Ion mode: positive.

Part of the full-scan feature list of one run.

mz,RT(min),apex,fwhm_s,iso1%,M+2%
367.191,14.46,1.8e1,3,-,-
478.447,14.46,1.2e1,5,-,-
125.976,14.46,1.2e1,5,-,-
566.579,14.46,1.0e1,5,-,-
447.250,14.47,4.6e1,6,-,-
114.017,14.47,1.5e1,11,-,-
618.603,14.47,1.4e1,6,-,-
137.967,14.47,1.0e1,7,-,-
101.508,14.48,1.5e1,11,-,-
715.205,14.48,9.1e0,3,-,-
311.268,14.49,2.1e1,7,-,-
448.262,14.49,2.0e1,4,-,-
610.615,14.49,1.2e1,3,-,-
602.572,14.49,9.1e0,5,-,-
100.013,14.50,2.2e1,38,-,-
113.965,14.50,1.4e1,9,-,-
578.566,14.50,1.3e1,4,-,-
508.489,14.52,1.3e1,7,-,-
313.911,14.52,1.0e1,7,-,-
604.586,14.52,9.1e0,6,-,-
145.958,14.54,2.9e1,28,-,-
144.987,14.54,1.8e1,6,-,-
492.458,14.54,1.4e1,5,-,-
422.382,14.54,1.0e1,5,-,-
532.498,14.54,9.1e0,6,-,-
102.134,14.54,9.0e0,4,-,-
270.102,14.54,2.2e1,7,-,-
483.275,14.54,1.3e1,4,-,-
758.583,14.54,1.0e1,5,-,-
338.349,14.55,1.1e1,4,-,-
606.592,14.56,1.8e1,4,-,-
442.471,14.56,1.2e1,4,-,-
223.994,14.57,2.2e1,10,-,-
100.959,14.57,1.1e1,15,-,-
596.602,14.57,1.1e1,7,-,-
610.629,14.58,1.1e1,4,-,-
284.921,14.59,2.4e1,6,-,-
244.889,14.59,1.1e1,6,-,-
621.607,14.59,1.0e1,3,-,-
182.970,14.60,3.1e1,15,-,-
